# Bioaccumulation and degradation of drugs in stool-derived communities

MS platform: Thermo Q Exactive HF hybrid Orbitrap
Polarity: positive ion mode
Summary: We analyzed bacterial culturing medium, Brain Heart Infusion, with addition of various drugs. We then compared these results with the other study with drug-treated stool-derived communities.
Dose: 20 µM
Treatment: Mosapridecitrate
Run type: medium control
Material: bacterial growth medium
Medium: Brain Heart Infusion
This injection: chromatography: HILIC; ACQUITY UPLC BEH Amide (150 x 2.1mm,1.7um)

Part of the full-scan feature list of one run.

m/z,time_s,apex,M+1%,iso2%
311.0740,86,4.6e5,-,-
128.0820,87,3.0e6,6,-
413.2397,87,1.9e6,-,-
200.0919,87,1.5e6,12,-
110.0352,87,9.5e5,-,-
142.0976,87,8.4e5,-,-
299.0327,87,4.0e5,-,-
198.1127,87,3.9e5,-,-
127.0616,87,7.7e5,-,-
222.0873,87,5.3e5,-,-
232.1193,87,3.5e5,-,-
312.0279,87,1.2e6,11,-
240.0844,87,6.2e5,-,-
353.0544,87,3.4e5,-,-
125.0711,88,4.2e6,-,-
218.1024,88,4.0e6,11,-
248.1026,88,1.1e6,16,-
214.1077,88,6.0e5,-,-
263.1504,88,4.4e5,-,-
128.0456,88,3.8e5,-,-
130.0864,88,2.3e6,-,-
104.1073,88,2.3e6,-,-
395.1597,88,6.2e5,-,-
417.1419,88,4.1e5,-,-
206.0459,89,1.7e6,-,-
222.0199,89,8.7e5,-,-
312.1344,90,2.0e6,12,-
307.1501,90,6.9e5,-,-
186.0762,90,6.9e5,-,-
178.0976,90,1.5e6,-,-
127.0392,90,1.2e6,-,-
225.1599,90,1.2e6,15,-
239.1755,90,7.2e5,-,-
244.1183,90,4.0e5,-,-
104.1073,90,3.5e6,-,-
454.2303,90,3.7e5,-,-
572.3083,91,7.1e5,28,-
218.0847,91,9.1e5,-,-
202.1803,91,4.5e5,-,-
118.1229,92,1.9e6,-,-
142.1228,92,1.2e6,-,-
107.0706,92,8.7e5,-,-
229.1224,92,7.8e5,-,-
287.1636,92,7.4e5,-,-
198.0875,92,7.2e5,-,-
150.0915,92,6.9e5,-,-
183.0766,92,5.8e5,-,-
120.0658,92,5.5e5,-,-
104.1073,92,4.4e6,5,-
267.1453,92,3.1e6,12,-
154.0864,92,3.0e6,9,-
181.0972,92,1.5e6,-,-
290.1535,92,1.5e6,17,-
181.0608,92,1.1e6,-,-
267.0776,92,1.1e6,-,-
154.0500,92,4.3e5,-,-
61.2732,92,3.6e5,-,-
428.1524,92,3.6e5,-,-
151.1231,92,3.4e5,-,-
191.0486,93,3.2e6,7,-
230.0483,93,1.3e6,-,-
426.1905,93,8.3e5,19,-
130.0864,93,3.4e6,7,-
269.1609,93,3.5e5,-,-
130.1228,94,7.9e5,-,-
79.0239,94,4.6e5,-,-
71.0861,94,4.5e5,-,-
134.0966,94,4.5e5,-,-
94.0655,94,3.1e6,-,-
145.0761,94,1.5e6,-,-
332.2004,94,8.7e5,-,-
305.1529,94,4.6e5,-,-
224.9958,94,4.4e5,-,-
558.2927,94,4.1e5,-,-
154.0976,95,1.7e6,-,-
366.1849,95,7.8e5,-,-
248.1128,95,5.7e5,-,-
433.1753,95,3.9e5,-,-
86.0969,95,3.5e6,-,-
121.0762,95,1.9e6,-,-
98.0968,95,1.2e6,-,-
101.1077,95,1.1e6,-,-
273.1235,95,4.6e5,-,-
350.1692,95,4.1e5,-,-
194.0813,95,4.1e5,-,-
250.1286,95,3.9e5,-,-
256.1181,95,3.4e5,-,-
237.1598,95,1.5e6,15,-
225.1234,95,9.4e5,-,-
138.0915,95,9.1e5,-,-
623.3402,95,9.0e5,-,-
185.0922,95,6.4e5,-,-
439.2553,95,6.2e5,-,-
373.2447,95,5.7e5,-,-
323.1241,95,4.1e5,-,-
374.2286,95,3.4e5,-,-
319.1184,96,3.8e6,10,-
118.0654,96,2.0e6,-,-
380.1500,96,1.3e6,24,-
361.1731,96,5.5e5,-,-
215.9955,96,4.9e5,-,-
345.2134,96,3.6e5,-,-
220.9743,96,3.3e5,-,-
144.1020,96,8.3e5,-,-
94.0655,97,4.4e6,7,-
148.0969,97,3.3e6,7,-
211.1077,97,1.8e6,9,9
61.0402,97,1.8e6,-,-
287.0697,97,4.5e5,-,-
141.1023,97,2.7e6,8,-
463.2414,97,1.9e6,21,-
259.1442,97,8.0e5,-,-
374.1745,97,7.6e5,24,-
417.0957,97,7.6e5,-,-
204.0868,97,5.2e5,-,-
570.3138,97,1.5e6,25,-
197.1285,97,1.3e6,-,-
539.1799,97,6.6e5,37,-
228.1343,97,6.5e5,-,-
265.1175,97,5.3e5,-,-
288.1917,97,5.3e5,-,-
592.2948,97,4.0e5,-,-
140.0819,98,1.8e6,-,-
315.1452,98,1.3e6,35,-
338.0798,98,1.3e6,24,-
209.1285,98,9.4e5,-,-
257.1284,98,8.7e5,-,-
343.0589,98,8.7e5,-,-
364.2231,98,6.4e5,-,-
236.1645,98,4.4e5,-,-
315.1705,98,3.6e5,-,-
199.1441,98,3.6e5,-,-
195.1493,98,1.4e6,-,-
212.1282,98,1.3e6,-,-
232.1445,98,9.3e5,-,-
119.0354,98,8.9e5,-,-
271.1660,98,7.3e5,-,-
383.1675,98,4.3e5,-,-
168.1020,98,3.5e5,-,-
277.0133,99,1.2e6,-,-
284.1606,99,1.0e6,-,-
376.1867,99,6.9e5,-,-
360.2131,99,6.7e5,-,-
60.7828,99,6.4e5,-,-
272.1606,99,5.8e5,-,-
60.7838,99,4.5e5,-,-
244.1310,99,3.7e5,-,-
523.2168,99,3.3e5,-,-
195.1129,99,2.5e6,7,-
165.1024,99,1.5e6,-,-
507.2430,99,1.3e6,26,-
235.9867,99,8.8e5,-,-
275.1602,99,6.3e5,-,-
384.0855,99,5.9e5,-,-
103.0546,99,5.5e5,-,-
136.5074,99,5.4e5,-,-
117.0661,99,5.0e5,-,-
302.1710,99,4.7e5,-,-
379.1066,99,4.6e5,-,-
781.3057,99,3.8e5,-,-
146.0966,99,3.4e5,-,-
125.0711,99,4.0e6,-,-
354.1345,99,3.2e6,14,-
118.0653,99,2.6e6,-,-
227.1502,99,1.2e6,-,-
155.1179,99,7.9e5,-,-
158.0925,99,7.8e5,-,-
116.1072,99,6.1e5,-,-
328.9155,99,5.1e5,-,-
352.1731,99,5.1e5,-,-
130.1592,99,4.6e5,-,-
135.6184,99,4.4e5,-,-
176.1071,99,4.2e5,-,-
98.0716,99,4.0e5,-,-
110.5220,99,3.3e5,-,-
340.1692,100,1.1e6,-,-
428.2144,100,1.0e6,-,-
115.0868,100,7.8e5,-,-
285.1438,100,5.9e5,-,-
230.1401,100,5.7e5,-,-
541.1229,100,5.0e5,35,-
415.1977,100,4.6e5,-,-
293.1472,100,3.7e5,-,-
257.0357,100,3.3e5,-,-
97.0764,100,3.4e6,5,-
169.0609,100,2.0e6,-,-
136.0317,100,1.3e6,-,-
136.0896,100,1.2e6,-,-
217.1184,100,1.2e6,-,-
171.1128,100,9.4e5,-,-
113.1076,100,8.9e5,-,-
99.0556,100,5.9e5,-,-
89.0601,100,5.0e5,-,-
247.1289,100,3.8e5,-,-
208.0694,100,3.6e5,-,-
155.0815,101,2.9e6,-,-
229.1183,101,2.3e6,12,-
379.1726,101,2.1e6,-,-
258.1350,101,1.7e6,-,-
345.0018,101,1.4e6,-,-
241.0619,101,1.3e6,-,-
179.1180,101,9.0e5,-,-
264.1377,101,9.0e5,-,-
457.2658,101,7.5e5,-,-
267.1703,101,6.8e5,23,-
281.0333,101,6.0e5,-,-
253.1549,101,5.8e5,-,-
536.3079,101,4.6e5,-,-
147.1129,101,4.5e5,-,-
175.0018,101,1.3e6,-,-
188.1646,101,5.6e5,-,-
175.1190,101,5.4e5,-,-
119.0163,101,4.1e5,-,-
377.1005,101,3.8e5,-,-
273.0844,101,4.8e6,11,-
295.0664,101,1.4e6,-,-
245.0770,101,1.0e6,-,-
322.1260,101,4.6e5,-,-
216.1019,101,3.9e5,-,-
386.0281,101,3.7e5,-,-
168.0657,101,3.4e5,-,-
113.0348,102,1.9e6,-,-
236.9706,102,1.4e6,-,-
128.0820,102,1.0e6,-,-
225.1598,102,1.0e6,-,-
302.1137,102,8.6e5,-,-
170.0924,102,8.4e5,-,-
277.9971,102,7.5e5,-,-
340.0228,102,6.2e5,-,-
189.1135,102,5.9e5,-,-
221.1286,102,4.4e5,-,-
381.0493,102,4.2e5,-,-
211.0901,102,4.2e5,-,-
260.1857,102,3.5e5,-,-
188.0918,102,3.5e5,-,-
355.1184,102,3.3e5,-,-
111.0556,102,3.2e6,8,-
146.0713,102,3.1e6,-,-
102.1029,102,3.0e6,-,-
138.0429,102,3.0e6,-,-
120.0558,102,2.9e6,-,-
278.1136,102,2.7e6,-,-
213.1234,102,1.7e6,14,-
182.1037,102,1.6e6,-,-
118.1229,102,1.6e6,-,-
211.1441,102,1.3e6,-,-
486.1765,102,8.9e5,-,-
163.0867,102,6.8e5,-,-
274.2741,102,5.9e5,-,-
451.1610,102,4.6e5,-,-
210.1349,102,4.4e5,-,-
95.0495,102,4.3e5,-,-
612.3499,102,4.0e5,-,-
110.0352,102,3.9e5,-,-
133.0608,102,3.8e5,-,-
195.0989,102,3.6e5,-,-
254.1234,103,2.1e6,-,-
284.1394,103,1.9e6,-,-
237.0968,103,9.6e5,-,-
259.0792,103,7.6e5,-,-
282.1545,103,7.4e5,-,-
161.1074,103,7.1e5,-,-
163.0601,103,6.3e5,-,-
566.0928,103,6.3e5,-,-
185.1286,103,6.1e5,-,-
346.1873,103,5.6e5,-,-
297.1456,103,5.3e5,-,-
87.0921,103,5.2e5,-,-
243.1164,103,4.4e5,-,-
134.0713,103,4.1e5,-,-
137.4966,103,3.8e5,-,-
115.0504,103,3.5e5,-,-
136.5974,103,3.5e5,-,-
165.0790,103,3.3e5,-,-
144.0809,103,2.0e6,-,-
458.0620,103,1.1e6,-,-
269.3382,103,9.4e5,-,-
266.8784,103,9.1e5,-,-
222.0849,103,5.3e5,-,-
152.0706,103,4.9e5,-,-
178.0728,103,3.9e5,-,-
101.0343,103,3.7e5,-,-
67.0264,103,4.0e6,-,-
245.1284,103,6.5e5,-,-
213.1345,103,5.5e5,-,-
279.1167,103,4.9e5,-,-
128.1071,104,3.1e6,-,-
98.5124,104,2.4e6,-,-
363.0499,104,2.3e6,-,-
160.1081,104,1.8e6,-,-
136.0757,104,1.1e6,-,-
350.1558,104,9.6e5,-,-
467.1998,104,9.4e5,-,-
319.1618,104,8.2e5,-,-
144.1132,104,5.9e5,-,-
534.1027,104,5.8e5,-,-
193.0644,104,5.8e5,-,-
193.1444,104,3.6e5,-,-
124.0758,104,6.9e5,-,-
301.1549,104,4.9e5,-,-
180.1019,104,3.6e5,-,-
83.0608,105,4.6e6,-,-
522.1032,105,2.1e6,35,-
216.0856,105,1.8e6,-,-
313.1618,105,1.3e6,-,-
213.0869,105,1.2e6,-,-
201.0871,105,1.0e6,-,-
296.0328,105,8.2e5,-,-
113.7239,105,4.6e5,-,-
283.2017,105,4.1e5,-,-
110.0203,105,4.3e6,-,-
268.1173,105,3.4e6,-,-
113.7259,105,2.3e6,-,-
268.1260,105,1.3e6,-,-
229.0973,105,1.2e6,-,-
589.1200,105,1.2e6,-,-
195.1605,105,1.1e6,-,-
141.0006,105,9.9e5,-,-
186.1238,105,9.0e5,-,-
635.1610,105,7.5e5,-,-
226.1689,105,5.5e5,-,-
110.5219,105,4.8e5,-,-
309.2280,105,4.6e5,-,-
230.1441,106,3.6e6,-,-
368.0289,106,2.7e6,-,-
100.1124,106,1.8e6,-,-
440.1089,106,1.4e6,-,-
269.1862,106,9.4e5,-,-
327.0498,106,8.7e5,-,-
130.0502,106,4.2e5,-,-
435.0824,106,2.2e6,33,-
136.0482,106,1.2e6,-,-
261.1446,106,1.1e6,-,-
92.0373,106,6.1e5,-,-
100.0874,106,6.0e5,-,-
548.1403,106,5.1e5,-,-
116.1435,107,2.4e6,-,-
127.0868,107,1.1e6,-,-
255.0175,107,1.0e6,-,-
89.5072,107,4.8e5,-,-
91.0547,107,4.2e5,-,-
89.0424,108,3.2e6,-,-
102.0916,108,2.9e6,-,-
106.0688,108,2.7e6,-,-
158.0271,108,1.4e6,-,-
104.4075,108,1.1e6,-,-
103.8084,108,1.1e6,-,-
292.1290,108,1.1e6,-,-
312.1919,108,2.5e6,-,-
60.0814,109,1.8e6,-,-
103.1315,109,1.0e6,-,-
181.9882,109,8.1e5,-,-
148.1140,109,6.6e5,-,-
189.1316,109,5.3e5,-,-
103.8103,109,4.0e6,30,-
170.1288,109,8.8e5,-,-
164.0567,109,5.9e5,-,-
207.2068,109,4.6e6,-,-
104.4054,109,4.6e6,-,-
81.0339,109,3.2e6,-,-
247.1191,109,9.5e5,-,-
200.9959,109,4.9e5,-,-
110.5220,110,8.3e5,-,-
202.1227,110,6.7e5,-,-
188.1282,110,4.5e6,-,-
273.1446,110,9.8e5,-,-
147.1129,110,7.9e5,-,-
224.0117,110,5.8e5,-,-
247.1080,110,5.4e5,-,-
251.1756,110,1.9e6,-,-
187.0867,111,9.6e5,-,-
328.9157,111,8.9e5,-,-
289.0119,111,6.4e5,-,-
287.8889,111,3.7e5,-,-
72.0813,111,3.9e6,-,-
105.1051,111,3.1e6,-,-
156.1020,111,1.2e6,-,-
314.1266,111,6.7e5,-,-
212.0919,111,5.5e5,-,-
427.2551,111,5.4e5,-,-
769.3533,111,3.8e5,-,-
167.0817,111,3.5e5,-,-
85.0765,112,4.6e6,-,-
214.1187,112,3.1e6,-,-
186.0761,112,2.7e6,-,-
747.3712,112,2.4e6,49,-
180.1020,112,2.1e6,-,-
285.1598,112,1.9e6,-,-
208.1810,112,1.4e6,-,-
390.1762,112,7.5e5,-,-
272.1607,112,6.4e5,-,-
311.1061,112,6.3e5,-,-
289.1546,112,6.0e5,-,-
208.1444,112,5.9e5,-,-
186.9810,112,5.8e5,-,-
213.1599,112,5.3e5,-,-
123.0918,112,5.3e5,-,-
146.9804,112,4.8e5,-,-
97.0764,112,4.8e5,-,-
510.2927,112,4.2e5,-,-
